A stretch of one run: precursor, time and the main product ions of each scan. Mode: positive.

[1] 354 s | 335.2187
335.218;100, 238.105;16, 198.048;14, 177.052;17, 162.053;21, 152.075;16, 151.077;27, 131.084;24, 91.056;17, 79.052;15

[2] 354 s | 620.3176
620.316;23, 558.016;29, 540.005;100, 477.988;44, 475.993;23, 455.987;21, 413.976;17, 393.970;26, 331.953;19, 230.042;50

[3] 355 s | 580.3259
356.266;4, 355.263;11, 208.060;5, 193.067;5, 192.066;43, 174.055;54, 162.055;9, 147.063;5, 146.060;100, 128.047;5

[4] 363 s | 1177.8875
786.595;7, 785.592;17, 767.579;3, 376.292;6, 375.289;25, 373.273;3, 359.285;4, 358.282;41, 357.281;100, 339.268;9

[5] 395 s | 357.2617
357.260;100, 336.200;6, 256.226;7, 172.124;9, 159.117;9, 149.097;13, 133.102;6, 109.102;6, 106.075;9, 95.084;7

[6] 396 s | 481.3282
481.327;100, 463.282;8, 397.271;9, 341.209;9, 313.214;8, 306.287;5, 213.119;5, 191.102;6, 149.094;15, 133.085;5

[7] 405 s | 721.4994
429.288;2, 428.283;13, 427.280;49, 426.268;19, 425.266;75, 319.214;3, 318.211;18, 317.208;100

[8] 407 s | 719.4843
443.278;2, 428.285;18, 427.281;76, 426.268;25, 425.265;100, 421.235;4, 406.304;3, 373.268;2, 318.211;14, 317.208;85

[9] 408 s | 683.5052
683.506;100, 681.481;8, 681.395;9, 598.397;15, 427.274;12, 391.222;9, 387.250;8, 382.291;8, 365.134;13, 317.216;10

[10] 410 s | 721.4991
431.327;5, 429.287;7, 428.284;22, 427.281;100, 426.269;12, 425.265;45, 391.237;3, 319.213;3, 318.211;27, 317.208;99

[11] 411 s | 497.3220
497.324;100, 495.305;14, 477.292;4, 437.265;4, 316.709;4, 272.200;4, 261.182;4, 179.068;6, 145.102;5, 107.085;6

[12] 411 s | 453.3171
453.311;100, 317.242;16, 199.146;18, 189.135;21, 171.124;16, 165.091;40, 163.112;17, 123.080;21, 119.082;20, 115.036;20

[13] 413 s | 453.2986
453.296;100, 357.273;10, 355.211;19, 339.236;10, 337.203;14, 317.246;9, 294.216;10, 173.131;11, 159.114;9, 133.098;11

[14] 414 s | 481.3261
481.327;100, 445.274;10, 397.271;14, 166.099;11, 165.090;11, 161.127;9, 149.099;9, 137.133;10, 132.102;7, 95.088;8

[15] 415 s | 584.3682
584.362;100, 558.016;13, 549.355;14, 548.847;45, 548.353;50, 493.293;9, 317.207;26, 199.152;9, 123.116;7, 80.953;8

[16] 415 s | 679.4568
679.459;100, 677.451;4, 677.383;2, 676.417;1, 409.238;1, 389.253;1, 382.297;2, 355.220;2, 349.233;2, 317.212;3

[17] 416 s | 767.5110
767.509;100, 491.304;5, 474.257;4, 429.299;8, 427.278;5, 425.266;7, 379.263;4, 365.284;5, 332.090;5, 133.084;4

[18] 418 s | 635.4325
635.431;100, 458.299;2, 429.301;3, 371.293;2, 353.208;2, 335.123;2, 228.062;4, 184.024;2, 183.121;3, 173.096;2

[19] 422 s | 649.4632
649.461;100, 647.384;5, 353.230;4, 351.161;8, 337.232;10, 335.214;6, 319.223;9, 189.126;6, 151.145;4, 99.083;4

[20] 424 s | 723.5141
447.302;5, 430.303;5, 429.295;26, 428.284;39, 427.281;100, 371.294;5, 320.228;10, 319.224;61, 318.211;7, 317.207;21

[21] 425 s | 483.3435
483.343;100, 481.326;7, 481.259;2, 480.354;1, 466.334;3, 465.338;2, 397.268;2, 205.121;2, 97.063;1, 81.073;1

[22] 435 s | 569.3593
569.358;100, 540.358;4, 533.848;4, 429.295;4, 419.229;6, 361.213;5, 311.295;4, 303.143;6, 175.128;5, 99.097;4

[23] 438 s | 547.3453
547.342;100, 545.333;10, 511.339;15, 473.534;10, 379.257;10, 375.197;11, 346.273;12, 345.242;14, 149.106;10, 109.100;10

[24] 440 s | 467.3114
467.313;100, 465.330;48, 383.276;15, 317.241;19, 294.323;16, 149.096;19, 148.127;15, 143.083;15, 105.084;18, 95.048;15

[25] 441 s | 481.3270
481.328;100, 479.306;4, 269.223;5, 233.151;4, 203.175;9, 177.093;4, 166.101;7, 165.091;29, 149.094;4, 137.095;4

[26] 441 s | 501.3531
501.353;100, 499.317;14, 467.312;7, 266.129;6, 256.261;7, 185.139;6, 149.140;5, 139.078;6, 113.057;6, 109.102;6

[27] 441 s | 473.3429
473.342;100, 470.336;8, 413.842;6, 321.671;7, 205.124;8, 174.038;7, 149.132;6, 149.105;14, 124.079;6, 98.984;6

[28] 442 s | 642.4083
642.403;36, 606.896;11, 606.390;8, 347.274;18, 346.270;100, 345.235;8, 344.224;8, 343.222;37, 322.244;12, 321.238;65

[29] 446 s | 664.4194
664.416;100, 662.401;14, 435.213;8, 366.292;8, 319.137;9, 175.132;7, 157.124;8, 131.071;9, 117.090;8, 87.043;7

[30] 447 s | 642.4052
642.405;100, 614.397;5, 613.396;5, 449.235;6, 347.289;4, 346.270;6, 345.201;4, 175.131;5, 157.119;4, 103.037;6

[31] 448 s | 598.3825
598.377;100, 569.372;5, 355.212;4, 321.238;6, 303.138;6, 301.143;4, 234.179;4, 117.090;6, 115.076;5, 108.085;5

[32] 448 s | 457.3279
457.327;100, 455.332;20, 322.271;12, 175.148;13, 166.092;12, 165.090;46, 149.097;17, 133.099;13, 107.086;13, 93.068;14

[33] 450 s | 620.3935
620.388;34, 558.016;38, 540.005;100, 477.988;43, 475.994;23, 455.989;20, 415.970;15, 413.976;16, 393.971;19, 331.955;14

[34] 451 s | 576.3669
576.365;100, 547.362;8, 491.322;5, 321.238;4, 276.065;6, 255.156;5, 235.199;4, 165.929;4, 133.063;4, 117.091;6

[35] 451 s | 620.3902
558.016;32, 541.005;13, 540.005;100, 477.990;45, 475.993;22, 455.985;16, 413.977;18, 393.970;27, 353.954;9, 331.953;9

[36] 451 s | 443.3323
443.333;100, 258.011;10, 190.166;12, 156.095;9, 135.117;9, 121.102;12, 119.086;10, 105.067;20, 97.098;9, 93.069;12

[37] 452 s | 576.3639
576.366;100, 573.365;11, 548.368;8, 547.858;9, 491.277;8, 321.236;8, 144.012;9, 121.099;9, 116.008;8, 99.079;13

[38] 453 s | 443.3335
443.333;100, 195.141;12, 177.171;9, 165.090;15, 161.135;8, 149.095;22, 145.101;10, 135.115;13, 121.106;13, 109.064;15

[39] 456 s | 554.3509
554.352;100, 552.437;11, 525.860;19, 525.343;22, 499.321;11, 261.201;10, 207.010;9, 117.091;9, 116.085;10, 97.104;10

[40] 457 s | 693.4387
693.439;100, 691.358;12, 533.299;6, 377.179;6, 343.210;9, 175.132;9, 157.105;6, 117.091;8, 115.074;7, 108.087;5

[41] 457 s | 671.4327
671.424;100, 668.405;13, 642.420;10, 589.426;6, 507.277;6, 363.261;6, 196.133;6, 175.132;8, 117.091;9, 99.082;6

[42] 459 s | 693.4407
693.438;100, 691.366;8, 667.395;5, 664.441;5, 493.264;7, 365.301;5, 348.291;7, 175.134;9, 117.090;9, 108.086;6

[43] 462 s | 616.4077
593.354;53, 535.311;47, 477.268;70, 419.227;62, 361.182;65, 321.236;45, 313.200;42, 147.067;52, 117.090;92, 103.037;100

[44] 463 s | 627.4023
627.398;100, 625.380;4, 625.033;5, 624.036;14, 598.898;4, 598.396;5, 477.269;4, 255.148;4, 159.138;4, 117.091;8

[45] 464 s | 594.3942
550.329;37, 549.322;69, 491.285;54, 433.242;100, 375.198;52, 335.186;44, 317.185;34, 299.142;27, 157.120;28, 103.040;30

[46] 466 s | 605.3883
605.386;100, 545.353;7, 491.278;7, 471.349;5, 317.156;6, 313.201;5, 302.144;6, 165.092;7, 108.087;10, 97.075;5

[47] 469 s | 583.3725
583.372;100, 581.365;9, 558.016;10, 554.365;18, 505.294;11, 393.963;7, 272.160;8, 177.134;7, 142.946;7, 133.086;8

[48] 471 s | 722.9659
722.959;100, 721.418;5, 693.960;6, 693.462;5, 390.259;7, 233.173;9, 175.134;7, 117.092;6, 108.085;6, 101.098;5

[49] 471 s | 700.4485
700.446;100, 449.235;4, 373.230;9, 328.230;3, 327.263;4, 327.228;5, 233.172;4, 175.132;6, 117.090;8, 103.039;4

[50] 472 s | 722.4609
722.456;100, 720.497;5, 609.337;6, 551.310;5, 308.295;5, 175.135;9, 131.070;5, 117.090;7, 108.086;8, 103.038;6

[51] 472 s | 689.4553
682.403;42, 681.400;65, 623.354;48, 391.193;47, 359.215;42, 333.149;58, 275.108;37, 207.126;36, 117.091;99, 103.040;100

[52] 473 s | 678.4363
678.432;100, 649.434;5, 463.243;4, 352.255;13, 351.249;29, 349.269;5, 331.208;4, 305.247;8, 117.090;8, 115.074;4

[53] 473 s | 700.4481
700.446;100, 681.400;4, 671.947;6, 671.436;4, 373.231;12, 327.227;6, 233.178;4, 186.127;4, 175.131;6, 117.093;7

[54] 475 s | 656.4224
656.420;100, 627.408;5, 535.303;3, 477.264;3, 351.246;3, 325.239;3, 305.239;3, 233.174;4, 137.106;4, 103.039;6

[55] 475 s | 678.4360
678.434;100, 405.209;5, 389.249;5, 353.255;5, 352.251;14, 351.250;100, 305.245;9, 117.094;7, 103.039;4, 101.095;5

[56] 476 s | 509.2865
509.288;100, 507.362;13, 328.225;13, 327.224;21, 303.200;11, 235.148;11, 181.961;12, 165.091;12, 97.102;12, 88.048;13

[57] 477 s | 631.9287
605.900;66, 605.405;100, 447.287;48, 433.240;58, 375.200;57, 351.253;53, 331.197;53, 317.156;54, 301.140;69, 117.089;52

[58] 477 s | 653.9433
477.262;58, 351.247;100, 327.236;39, 301.139;42, 233.173;40, 157.124;48, 131.066;39, 117.090;46, 108.083;38, 103.039;46

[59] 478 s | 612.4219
609.269;81, 583.398;90, 550.261;100, 535.364;65, 505.325;82, 215.147;55, 117.090;88, 108.081;60, 97.065;60, 87.044;60

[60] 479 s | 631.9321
606.411;55, 605.906;54, 605.407;100, 351.254;66, 302.141;52, 255.155;45, 175.135;54, 149.061;52, 145.078;53, 134.088;66

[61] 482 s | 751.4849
751.480;100, 722.984;4, 722.481;5, 715.980;4, 435.217;5, 233.174;6, 175.131;6, 117.089;11, 115.074;6, 103.039;5

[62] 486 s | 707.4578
707.454;100, 679.964;4, 678.951;6, 678.456;4, 389.250;4, 233.178;5, 133.085;4, 117.090;8, 103.037;4, 99.079;4

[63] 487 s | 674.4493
651.390;98, 593.351;67, 591.335;47, 535.307;62, 477.264;55, 419.225;100, 361.186;59, 205.108;74, 175.132;35, 103.040;67

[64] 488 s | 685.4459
685.441;100, 656.439;6, 447.288;4, 361.180;4, 325.211;3, 233.177;4, 175.134;5, 131.068;4, 117.090;6, 103.038;3

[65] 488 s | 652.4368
607.360;59, 549.325;71, 491.282;58, 433.238;89, 389.254;44, 375.196;78, 331.205;34, 317.160;36, 103.039;100, 99.079;38

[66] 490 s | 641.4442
612.397;55, 583.381;51, 581.708;53, 389.219;56, 175.128;56, 157.123;77, 137.102;49, 117.091;94, 108.086;100, 87.082;50

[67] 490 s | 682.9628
680.465;42, 679.950;53, 679.447;63, 621.426;47, 479.250;54, 233.172;46, 175.137;62, 160.094;46, 117.093;100, 108.084;41

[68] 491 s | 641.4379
612.907;93, 612.420;51, 582.050;56, 389.211;46, 331.210;46, 331.178;48, 291.214;54, 175.133;49, 117.092;100, 101.096;49

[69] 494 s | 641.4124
641.410;100, 639.409;4, 613.411;9, 612.912;5, 612.412;5, 505.295;4, 389.246;4, 331.194;4, 313.197;4, 117.090;5

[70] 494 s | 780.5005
780.497;100, 667.383;5, 609.338;5, 371.236;5, 233.174;8, 175.131;6, 157.124;16, 117.089;6, 115.077;9, 108.085;10

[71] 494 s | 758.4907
758.484;100, 756.415;4, 739.440;6, 681.402;4, 233.175;7, 175.134;9, 157.123;6, 136.063;5, 117.090;15, 108.085;10

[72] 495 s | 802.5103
802.511;100, 799.491;5, 793.997;5, 703.425;6, 389.250;8, 371.240;7, 352.255;5, 233.176;9, 117.092;13, 103.039;11

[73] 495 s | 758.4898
758.489;100, 729.488;3, 505.322;3, 447.295;3, 175.132;5, 157.119;5, 137.104;3, 117.090;6, 115.076;3, 108.083;5

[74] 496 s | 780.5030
780.502;100, 725.419;8, 485.365;8, 447.292;6, 390.257;6, 186.128;6, 175.132;7, 117.090;9, 115.074;10, 99.078;11

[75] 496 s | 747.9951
681.400;84, 623.360;78, 565.329;76, 508.284;72, 507.279;71, 391.194;74, 313.198;67, 207.121;67, 175.132;83, 117.092;100

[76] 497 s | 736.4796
736.475;100, 708.475;4, 707.962;4, 707.466;6, 579.332;3, 521.292;3, 447.293;3, 175.133;11, 117.092;7, 108.084;5

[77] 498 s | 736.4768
736.475;100, 707.465;5, 579.334;4, 447.284;5, 331.207;5, 175.132;6, 157.121;5, 157.104;5, 117.090;5, 108.087;5

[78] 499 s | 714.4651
714.461;100, 685.955;4, 685.454;3, 593.343;3, 233.176;4, 175.134;3, 117.091;4, 108.086;3, 99.080;3, 87.043;3

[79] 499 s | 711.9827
709.427;84, 709.116;100, 708.493;59, 505.325;72, 477.269;76, 389.246;70, 361.191;61, 331.206;55, 313.197;98, 175.138;80

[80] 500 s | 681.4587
665.406;55, 607.367;41, 549.322;33, 491.280;59, 434.243;28, 433.242;100, 375.198;61, 351.249;29, 175.134;72, 103.037;35

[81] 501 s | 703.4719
659.284;100, 651.394;51, 563.370;58, 536.312;45, 535.306;80, 477.268;45, 419.222;86, 389.252;74, 137.107;51, 117.091;50

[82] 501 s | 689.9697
663.953;63, 663.452;78, 447.286;44, 376.204;47, 197.115;36, 175.133;47, 157.123;68, 117.090;100, 115.078;43, 103.037;49

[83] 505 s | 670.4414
670.439;100, 642.439;9, 641.931;7, 641.432;8, 505.304;5, 447.288;7, 389.251;5, 175.133;8, 117.092;5, 108.085;5

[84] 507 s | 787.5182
787.512;100, 623.362;3, 449.238;4, 389.252;5, 367.262;4, 233.176;6, 186.121;4, 175.132;6, 117.092;6, 108.086;7

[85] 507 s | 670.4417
670.438;100, 667.405;8, 650.086;5, 641.926;6, 641.438;9, 610.398;6, 489.309;6, 389.250;6, 331.168;5, 90.979;5

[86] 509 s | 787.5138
787.511;100, 561.358;9, 449.235;13, 447.294;10, 406.329;13, 389.254;10, 233.174;10, 175.133;13, 157.123;9, 117.091;17

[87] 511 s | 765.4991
765.499;100, 736.496;9, 695.410;8, 637.385;7, 389.256;9, 371.243;7, 233.173;10, 175.134;9, 117.091;13, 79.063;6

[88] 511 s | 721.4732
721.471;100, 692.464;3, 447.296;3, 433.246;2, 389.251;5, 375.202;2, 175.133;4, 117.090;6, 115.075;2, 108.084;3

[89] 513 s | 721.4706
721.468;100, 666.410;4, 505.325;4, 433.241;4, 233.176;4, 186.127;4, 175.133;4, 157.119;4, 117.089;6, 108.086;6

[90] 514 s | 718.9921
715.477;49, 692.463;51, 658.763;38, 505.351;36, 381.302;36, 317.154;44, 177.110;38, 175.132;100, 115.073;41, 99.082;41

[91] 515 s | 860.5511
860.547;100, 858.595;7, 769.438;7, 447.285;7, 389.242;8, 233.173;12, 157.123;10, 118.093;7, 108.085;12, 103.073;9

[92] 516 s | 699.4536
699.453;100, 671.452;6, 670.954;3, 670.452;6, 505.294;3, 447.292;4, 389.245;6, 175.130;5, 117.093;4, 108.085;3

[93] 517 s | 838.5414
838.538;100, 809.523;5, 783.465;4, 563.382;5, 505.330;5, 447.285;4, 435.212;4, 175.133;5, 157.129;6, 117.092;7

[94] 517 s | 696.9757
670.949;70, 670.443;74, 447.285;73, 389.252;100, 389.212;59, 343.215;81, 233.172;78, 186.122;57, 117.053;86, 115.075;64

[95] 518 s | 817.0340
817.031;100, 621.416;6, 389.251;7, 333.148;7, 175.132;9, 157.124;7, 117.091;11, 115.076;5, 108.084;7, 99.080;6

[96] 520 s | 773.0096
773.006;100, 505.331;5, 477.268;5, 447.298;5, 389.256;5, 175.132;7, 157.123;5, 117.091;16, 115.074;7, 108.085;6

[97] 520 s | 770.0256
651.390;53, 593.346;41, 477.269;45, 419.221;59, 313.198;52, 233.176;83, 186.125;58, 175.131;70, 117.091;100, 103.037;40

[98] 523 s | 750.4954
750.493;100, 748.155;3, 747.826;4, 747.479;4, 607.366;5, 549.326;3, 447.290;3, 375.203;4, 117.092;3, 99.080;3

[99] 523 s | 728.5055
233.177;78, 177.111;100, 157.126;50, 157.103;53, 144.074;53, 133.086;63, 131.071;51, 117.091;78, 115.075;64, 108.086;90

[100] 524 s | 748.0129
744.511;42, 723.450;66, 721.481;54, 491.281;54, 447.296;58, 375.199;53, 233.173;70, 175.134;46, 117.090;100, 103.038;80

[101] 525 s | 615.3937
615.391;100, 476.280;28, 447.298;40, 437.237;45, 389.247;38, 360.184;39, 313.196;32, 117.091;45, 101.056;28, 99.080;36

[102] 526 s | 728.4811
728.479;100, 699.981;5, 699.473;6, 505.337;5, 389.249;6, 313.198;5, 175.133;7, 157.123;5, 117.090;9, 108.084;9

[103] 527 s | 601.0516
601.051;100, 447.295;26, 393.205;17, 389.241;39, 371.229;17, 313.199;28, 233.172;24, 117.091;26, 115.076;18, 103.039;17

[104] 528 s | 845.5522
845.551;100, 740.463;5, 505.334;6, 447.297;5, 233.178;7, 186.124;7, 175.132;10, 157.107;8, 117.091;8, 103.040;6

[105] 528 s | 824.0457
824.042;100, 637.373;5, 563.379;4, 389.248;4, 233.176;6, 175.134;6, 137.111;4, 117.092;8, 108.086;6, 103.039;7

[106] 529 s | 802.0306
802.027;100, 535.313;4, 447.294;4, 163.093;6, 157.123;5, 117.092;7, 115.076;6, 108.086;9, 101.060;5, 87.044;6

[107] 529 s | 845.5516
845.553;100, 389.246;17, 291.216;10, 233.175;13, 175.132;21, 157.124;8, 117.091;18, 115.076;17, 108.083;8, 103.037;11

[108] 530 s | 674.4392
674.439;100, 672.404;19, 671.952;16, 671.451;18, 670.956;34, 393.208;17, 305.153;18, 177.113;18, 151.084;15, 117.090;33

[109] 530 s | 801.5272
801.526;100, 773.026;3, 767.484;3, 709.431;4, 186.125;4, 175.133;6, 157.120;4, 117.090;6, 108.084;4, 103.038;3

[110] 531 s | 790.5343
789.032;38, 787.514;52, 709.425;59, 535.306;42, 447.289;40, 419.226;47, 361.181;63, 159.140;38, 117.090;100, 103.038;70

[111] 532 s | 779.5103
779.506;100, 723.443;3, 491.275;3, 447.290;4, 389.249;3, 233.175;3, 175.132;5, 117.091;4, 115.074;3, 103.039;3

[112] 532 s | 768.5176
766.824;65, 765.506;68, 665.403;85, 607.362;74, 491.282;100, 433.240;57, 375.194;77, 175.133;80, 117.090;89, 103.039;76

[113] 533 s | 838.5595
838.557;100, 795.541;7, 725.463;6, 505.339;8, 447.290;7, 177.111;6, 157.104;6, 151.082;6, 133.084;6, 117.091;13

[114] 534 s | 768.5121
766.817;70, 665.399;64, 607.357;71, 491.275;58, 433.232;71, 375.195;57, 175.131;63, 117.089;66, 115.075;68, 103.037;100

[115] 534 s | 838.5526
838.550;100, 667.407;8, 563.359;11, 331.204;9, 233.171;13, 177.109;8, 133.084;8, 117.090;14, 115.073;11, 99.081;9

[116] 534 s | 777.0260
773.516;67, 491.276;80, 447.282;89, 233.173;74, 206.137;65, 175.132;92, 157.122;100, 157.102;58, 117.090;90, 115.073;67

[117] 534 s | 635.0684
635.062;100, 615.731;28, 491.285;26, 447.288;37, 389.245;24, 360.685;18, 133.085;27, 117.090;22, 103.035;24, 87.043;18

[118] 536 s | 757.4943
757.490;100, 728.497;6, 621.376;7, 563.375;5, 563.342;10, 313.197;6, 186.123;5, 157.101;5, 117.090;10, 115.073;6

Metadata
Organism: Mus musculus
Mass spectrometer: maXis
Study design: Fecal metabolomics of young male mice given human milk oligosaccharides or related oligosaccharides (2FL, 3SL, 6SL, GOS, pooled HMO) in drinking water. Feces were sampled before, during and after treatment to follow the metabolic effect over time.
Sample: treatment: drinking water only (control); time: day after treatment: d10; treatment stage: Post-treatment; method: C18 reverse phase, positive ESI LC-MS/MS; material: feces
Tags: Metabolomics
